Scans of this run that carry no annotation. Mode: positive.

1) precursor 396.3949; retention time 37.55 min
[388.061,9], [379.412,59], [378.363,100], [361.324,8], [360.349,12], [355.299,10], [350.372,13], [339.330,5], [337.232,11], [336.373,11], [333.384,4], [323.337,7], [321.298,7], [311.092,17], [297.230,5], [282.235,4], [251.246,5], [222.210,5], [211.135,7], [196.213,4], [130.007,6], [101.024,8].

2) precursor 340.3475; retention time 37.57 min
[323.323,100], [322.347,10], [305.304,49], [284.312,5], [270.259,5].

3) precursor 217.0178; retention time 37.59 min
[200.163,17], [199.123,100], [189.171,11], [185.823,7], [181.179,7], [174.031,4], [173.113,75], [171.082,8], [161.100,4], [157.085,75], [156.197,8], [155.071,56], [145.193,18], [135.125,7], [129.133,22], [124.054,9], [113.962,4], [111.096,10], [83.063,4].

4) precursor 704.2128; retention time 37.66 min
[687.880,8], [686.563,35], [685.644,23], [677.855,9], [669.306,21], [668.633,13], [660.381,8], [645.708,8], [644.650,8], [521.342,6], [519.747,7], [447.184,7], [446.278,6], [445.158,11], [431.149,16], [430.451,10], [429.141,15], [373.242,9], [355.933,11], [223.060,9], [206.951,6], [184.063,100].

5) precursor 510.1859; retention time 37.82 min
[239.076,75], [238.080,35], [237.080,100].

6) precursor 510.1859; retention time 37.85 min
[492.556,4], [461.117,100], [239.052,11], [238.062,5], [237.044,12].

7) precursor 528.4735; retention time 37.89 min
[519.656,100], [512.597,11], [511.480,85], [510.532,54], [493.414,16], [492.785,9], [486.467,9], [483.576,18], [482.807,14], [480.461,9], [473.458,15], [471.365,17], [470.329,20], [469.161,10], [444.286,21], [443.315,46], [432.164,14], [412.414,12], [348.406,12], [315.315,9], [272.249,13], [140.990,10].

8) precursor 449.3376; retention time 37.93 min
[432.426,18], [431.429,100], [430.272,12], [417.468,8], [413.448,14], [407.311,10], [393.361,11], [392.441,10], [391.341,13], [389.380,13], [387.236,11], [377.274,6], [365.175,9], [335.203,6], [333.243,9], [303.337,6], [254.137,8], [223.080,6], [166.065,6], [165.092,6], [142.035,5], [109.043,5].

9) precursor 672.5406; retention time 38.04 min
[655.506,5], [613.627,12], [612.647,25], [560.513,100], [501.467,6], [500.503,7], [475.466,44], [363.368,5].

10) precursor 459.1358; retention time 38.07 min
[355.070,7], [299.061,4], [285.010,5], [281.051,5], [237.079,100], [221.084,10], [163.060,17], [149.045,5].

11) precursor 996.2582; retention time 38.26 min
[856.402,5], [640.327,61], [622.284,100], [340.082,18].

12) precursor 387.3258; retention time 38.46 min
[369.319,34], [351.264,5], [219.155,7], [202.084,5], [201.076,100], [173.068,8].

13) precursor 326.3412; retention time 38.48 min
[326.341,100], [309.256,4], [308.247,11], [291.219,1], [285.129,1], [284.232,1], [267.046,4], [266.107,2], [251.967,2], [251.007,14], [242.277,1], [241.039,1], [228.051,1], [200.038,1], [195.142,1], [183.188,1], [179.070,1], [178.192,1], [174.957,1], [164.177,1], [129.085,1], [123.030,2].

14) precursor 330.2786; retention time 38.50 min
[313.276,49], [303.119,9], [295.075,16], [275.281,9], [271.145,10], [270.221,67], [255.066,31], [253.955,17], [253.114,100], [251.933,12], [246.191,7], [245.122,14], [238.196,10], [209.140,8], [207.150,10], [190.043,10], [183.224,12], [177.056,17], [176.160,8], [135.138,14], [130.105,7], [128.930,18].

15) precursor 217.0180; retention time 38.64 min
[200.130,7], [199.098,100], [188.086,6], [175.084,19], [173.055,78], [161.166,20], [157.936,6], [157.068,61], [155.086,59], [129.062,19], [114.092,5], [111.020,8].

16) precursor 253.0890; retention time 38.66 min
[235.216,100], [221.262,5], [217.218,15], [211.038,31], [207.189,10], [195.022,28], [193.038,16], [175.092,7], [171.009,4], [169.033,12], [165.021,7], [151.040,6], [128.968,7], [123.066,6], [115.057,4], [109.093,9], [83.020,9].

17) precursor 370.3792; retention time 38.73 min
[352.357,86], [300.326,8], [268.949,7], [195.036,100], [128.953,6], [116.968,15].

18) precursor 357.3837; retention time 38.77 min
[339.311,100], [331.998,16], [322.362,18], [321.309,21], [311.110,12], [304.190,11], [301.272,14], [300.290,12], [297.223,25], [295.186,8], [287.110,16], [282.700,28], [271.911,9], [269.153,58], [259.035,15], [253.012,11], [245.190,34], [188.004,10], [165.939,12], [149.099,11], [131.120,12], [115.088,18].

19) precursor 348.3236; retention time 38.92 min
[305.960,21], [302.187,29], [291.307,50], [289.176,39], [263.185,87], [243.093,30], [231.030,12], [230.187,59], [226.102,100], [222.876,26], [219.087,21], [210.255,14], [204.255,14], [202.183,40], [195.171,27], [192.098,13], [150.030,30], [141.172,14], [136.159,36], [134.087,12], [109.090,23], [83.118,15].

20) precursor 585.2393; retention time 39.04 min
[568.191,100], [566.923,5], [340.025,22], [211.160,26].

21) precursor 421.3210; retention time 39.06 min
[412.130,6], [404.494,27], [403.487,100], [377.366,9], [376.442,31], [363.292,7], [361.321,18], [355.352,7], [295.330,25], [291.217,7], [277.221,76], [276.153,54], [275.181,29], [251.233,7], [155.050,7], [150.155,6], [142.182,7], [141.137,7], [129.140,8], [128.149,39], [127.147,60], [72.100,8].

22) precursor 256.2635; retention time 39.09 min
[239.177,100], [238.179,86], [228.250,17], [221.010,13], [220.236,10], [214.155,12], [212.064,10], [211.145,12], [200.097,5], [197.034,18], [196.130,47], [195.110,9], [193.110,8], [192.050,4], [170.064,6], [157.166,4], [139.043,5], [138.183,12], [137.090,8], [116.109,12], [113.894,6], [81.103,10].

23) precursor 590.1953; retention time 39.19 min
[573.463,94], [572.584,100], [571.546,27], [560.564,7], [555.444,23], [554.452,7], [532.425,17], [530.336,10], [529.600,17], [515.537,11], [509.463,8], [505.301,12], [503.531,8], [496.471,8], [459.659,7], [450.457,9], [449.434,7], [447.539,7], [396.234,7], [378.413,9], [354.040,9], [122.850,9].

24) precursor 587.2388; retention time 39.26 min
[570.235,100], [569.335,24], [568.045,5], [342.130,10], [341.072,5], [212.268,4], [211.118,17].

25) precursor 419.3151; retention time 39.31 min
[293.168,19], [289.149,7], [275.101,100], [261.086,8], [148.952,12], [141.136,4], [127.035,51], [85.042,15], [71.032,5].

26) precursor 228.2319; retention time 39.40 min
[212.936,14], [211.188,100], [210.170,96], [201.114,29], [193.108,46], [192.219,44], [191.172,6], [174.174,6], [170.213,20], [169.017,11], [168.080,19], [164.104,7], [150.144,15], [142.003,10], [141.028,6], [128.056,79], [126.033,7], [123.011,7], [109.864,12], [109.094,8], [95.108,10], [88.062,8].

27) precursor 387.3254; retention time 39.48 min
[370.397,8], [369.342,12], [352.413,5], [331.153,5], [219.153,7], [202.088,8], [201.090,100], [173.051,9].

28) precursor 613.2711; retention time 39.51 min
[596.560,22], [595.607,100], [591.380,33], [580.225,28], [577.566,36], [571.399,26], [556.017,28], [553.379,30], [529.034,23], [528.042,45], [495.569,37], [489.496,25], [471.437,37], [470.501,32], [441.525,53], [439.772,24], [358.123,48], [357.097,43], [356.139,36], [355.092,60], [222.972,31], [195.030,39].

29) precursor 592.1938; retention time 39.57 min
[584.030,12], [575.505,31], [574.576,100], [573.664,54], [564.319,8], [548.252,11], [533.400,16], [532.456,39], [529.426,18], [517.095,13], [515.447,9], [507.362,20], [505.483,49], [504.611,10], [503.402,9], [433.452,10], [426.308,9], [424.298,9], [414.508,9], [364.361,12], [269.211,11], [251.124,14].

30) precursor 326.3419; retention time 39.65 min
[310.081,9], [309.175,29], [308.253,100], [298.287,4], [291.289,6], [290.162,14], [284.313,26], [281.230,8], [279.298,5], [268.137,6], [267.167,9], [266.179,21], [252.110,5], [250.950,67], [220.029,5], [210.248,6], [200.035,8], [197.158,5], [175.078,5], [168.067,6], [111.016,7].

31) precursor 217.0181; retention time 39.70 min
[199.097,100], [173.087,88], [161.054,8], [159.131,8], [157.114,49], [155.071,74], [135.062,14], [129.924,8], [128.994,12], [113.973,4], [111.054,17], [85.030,4].

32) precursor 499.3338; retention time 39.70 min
[499.333,15], [443.271,100], [387.208,14].

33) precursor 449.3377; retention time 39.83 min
[433.396,5], [432.376,6], [431.438,100], [417.950,5], [413.449,11], [407.191,9], [393.284,6], [390.407,7], [389.324,11], [385.451,9], [373.454,4], [365.015,4], [364.112,6], [337.364,4], [317.084,6], [309.284,7], [307.326,5], [305.221,4], [235.106,4], [197.046,5], [195.162,4], [191.133,4].

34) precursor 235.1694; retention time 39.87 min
[217.187,100], [193.063,52], [189.158,16], [179.110,52], [177.211,17], [175.221,16], [173.170,16], [159.085,11], [157.092,7], [147.119,10], [137.168,10], [128.915,4], [93.057,4].

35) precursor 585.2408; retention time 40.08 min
[568.340,100], [567.562,48], [566.672,19], [527.342,6], [508.574,6], [500.381,12], [487.540,4], [485.564,5], [473.533,9], [472.557,29], [465.100,5], [445.519,9], [441.406,4], [434.110,4], [340.087,20], [316.200,4], [299.344,25].

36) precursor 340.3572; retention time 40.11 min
[322.222,46], [308.337,6], [303.785,5], [297.367,7], [296.241,62], [284.255,100], [283.062,4], [281.179,6], [268.153,7], [266.249,21], [248.275,5], [240.272,4], [124.096,4], [113.094,6].

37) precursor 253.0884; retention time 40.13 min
[235.214,100], [225.152,5], [223.058,8], [217.209,13], [211.019,50], [207.190,5], [197.076,8], [195.011,16], [192.971,19], [183.106,4], [179.222,6], [178.126,4], [169.110,5], [151.143,8], [137.088,5].

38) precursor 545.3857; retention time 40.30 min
[529.539,14], [528.470,9], [527.593,100], [526.925,27], [514.583,17], [512.364,8], [500.517,18], [489.321,8], [487.344,25], [485.385,10], [472.418,7], [457.435,10], [447.294,6], [401.292,8], [400.482,9], [390.165,7], [375.300,11], [314.705,21], [311.142,9], [265.205,9], [243.217,8], [211.129,10].

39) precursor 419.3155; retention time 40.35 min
[293.183,15], [275.104,100], [148.966,22], [127.031,41], [85.055,11], [71.003,4].

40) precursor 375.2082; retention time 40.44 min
[320.207,15], [319.209,100], [317.370,8], [263.233,4].

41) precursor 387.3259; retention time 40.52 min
[369.365,14], [243.135,8], [219.160,9], [217.227,6], [201.061,100], [173.150,13].

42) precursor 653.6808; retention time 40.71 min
[653.687,50], [636.859,18], [635.588,19], [617.611,8], [610.668,14], [595.551,7], [594.397,7], [593.165,16], [578.730,7], [569.190,8], [549.540,13], [538.242,6], [473.536,4], [415.504,6], [350.302,5], [328.365,100], [326.372,93], [283.343,6].

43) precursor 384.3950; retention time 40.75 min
[366.373,59], [323.331,100], [321.323,6], [310.311,22], [253.791,6], [131.087,5], [122.939,6], [103.075,16], [95.085,7].

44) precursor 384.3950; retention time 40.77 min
[367.356,12], [366.428,100], [323.342,34], [311.328,5], [310.290,21], [175.172,4].

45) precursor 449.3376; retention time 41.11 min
[433.224,5], [432.310,16], [431.404,100], [413.419,10], [407.327,5], [404.764,8], [393.338,11], [390.995,13], [389.274,7], [387.342,7], [383.415,5], [375.347,7], [365.850,4], [363.889,4], [308.211,5], [291.279,5], [176.965,4], [141.159,9].

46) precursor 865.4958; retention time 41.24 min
[847.768,7], [527.337,7], [510.286,14], [509.316,100], [463.300,44].

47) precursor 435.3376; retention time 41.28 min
[419.404,14], [418.502,18], [417.471,100], [399.456,14], [324.338,13], [322.973,38], [321.021,18], [309.214,32], [308.245,15], [295.199,34], [294.188,31], [291.271,29], [290.254,23], [289.211,18], [277.264,31], [276.203,37], [142.085,44], [141.109,45], [128.095,28], [127.118,44], [99.101,14], [85.096,38].

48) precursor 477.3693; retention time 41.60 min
[469.404,7], [468.789,11], [460.371,27], [459.414,100], [441.285,4], [437.384,5], [433.354,5], [421.509,8], [420.735,5], [419.247,11], [418.135,8], [417.126,12], [393.448,6], [392.302,7], [375.360,4], [369.241,6], [277.216,5], [233.013,4], [191.161,4], [102.140,4].

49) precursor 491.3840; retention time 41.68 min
[483.020,32], [474.295,5], [473.390,100], [461.488,6], [455.295,9], [449.534,8], [445.478,5], [433.369,20], [431.431,21], [417.203,11], [407.050,8], [401.251,5], [381.411,7], [364.210,5], [363.204,5], [361.330,5], [350.990,8], [340.992,6], [335.306,4], [309.266,5], [184.065,9], [167.177,7].

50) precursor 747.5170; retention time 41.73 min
[465.239,8], [464.220,4], [463.221,21], [185.077,15], [184.073,100].

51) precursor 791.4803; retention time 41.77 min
[774.758,4], [773.542,8], [606.628,100], [605.725,9], [481.287,11], [464.294,15], [463.262,74], [453.227,8], [437.275,5], [436.303,13], [435.227,60].

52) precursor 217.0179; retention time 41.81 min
[200.037,4], [199.098,74], [189.027,25], [175.205,15], [173.061,100], [171.016,13], [161.084,10], [158.191,6], [157.068,54], [156.188,6], [155.048,62], [147.082,4], [143.076,11], [139.995,13], [130.016,28], [128.994,17], [119.031,5], [97.010,5], [89.004,18].

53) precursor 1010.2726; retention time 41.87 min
[993.610,5], [865.640,6], [654.273,55], [636.310,100], [340.048,13].

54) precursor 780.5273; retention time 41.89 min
[763.710,20], [762.786,59], [761.926,10], [749.237,6], [746.617,11], [744.777,16], [721.378,100], [719.535,10], [714.640,6], [692.471,7], [682.626,6], [639.688,42], [597.591,17], [540.364,16], [522.167,9], [503.208,7], [502.429,6], [455.409,10], [417.286,12], [362.272,7], [336.261,6], [184.070,15].

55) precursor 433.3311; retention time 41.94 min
[307.205,28], [293.204,33], [289.127,100], [275.086,81], [149.036,8], [141.085,80], [127.033,65], [99.055,18], [85.025,43].

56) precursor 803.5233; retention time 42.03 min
[385.273,23], [339.289,100], [311.235,18], [293.227,13], [185.076,7], [184.073,86], [169.106,5], [116.995,5], [115.023,7], [95.085,6].

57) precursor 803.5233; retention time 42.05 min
[785.567,63], [761.667,5], [743.501,6], [729.724,4], [679.557,6], [677.507,5], [649.645,5], [618.624,6], [604.729,13], [534.648,6], [475.352,5], [465.215,18], [413.225,5], [385.345,62], [339.273,100], [311.278,18], [293.292,5], [211.244,5], [184.108,8].

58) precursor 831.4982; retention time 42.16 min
[589.589,4], [571.566,27], [549.670,32], [283.010,100].

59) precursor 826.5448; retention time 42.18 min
[809.687,4], [808.699,74], [792.967,24], [792.082,7], [790.716,8], [780.706,7], [768.783,10], [767.693,12], [757.933,5], [748.555,10], [741.563,17], [739.648,7], [728.766,7], [725.614,30], [680.392,5], [641.750,12], [627.613,100], [606.538,7], [605.732,6], [221.963,14], [183.994,15].

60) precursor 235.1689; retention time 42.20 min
[217.986,5], [217.113,100], [207.179,16], [205.156,5], [193.078,66], [191.190,7], [189.174,20], [179.139,17], [177.065,19], [176.158,4], [175.125,7], [157.081,11], [151.173,16], [149.112,12], [147.121,11], [137.136,14], [123.013,13], [91.081,6], [82.011,9].

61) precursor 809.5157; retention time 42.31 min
[756.181,7], [755.310,6], [581.875,7], [407.796,6], [369.727,6], [289.187,6], [277.125,7], [273.783,7], [189.087,7], [185.988,6], [185.076,16], [184.073,100], [183.838,6], [167.980,11], [162.138,5].

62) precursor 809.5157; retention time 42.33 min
[792.494,17], [791.370,65], [767.464,13], [752.579,12], [751.686,13], [750.647,34], [749.648,57], [735.366,19], [724.415,16], [713.040,11], [668.586,14], [626.494,15], [624.653,100], [549.676,26], [541.400,12], [526.190,10], [506.767,13], [481.372,10], [455.436,17], [453.277,16], [399.316,12], [183.974,41].

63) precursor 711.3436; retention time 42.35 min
[694.381,100], [692.888,6], [652.619,6], [651.582,9], [575.571,10].

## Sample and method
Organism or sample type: Homo sapiens
Acquired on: LTQ Orbitrap Velos
Preparation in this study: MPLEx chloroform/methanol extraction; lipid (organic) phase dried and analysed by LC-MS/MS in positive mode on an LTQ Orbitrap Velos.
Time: 0 hours
Material: Calu-3 2B4 cells
Treatment: MERS-CoV delta4b mutant infection
Method: lipidomics, positive mode
Study: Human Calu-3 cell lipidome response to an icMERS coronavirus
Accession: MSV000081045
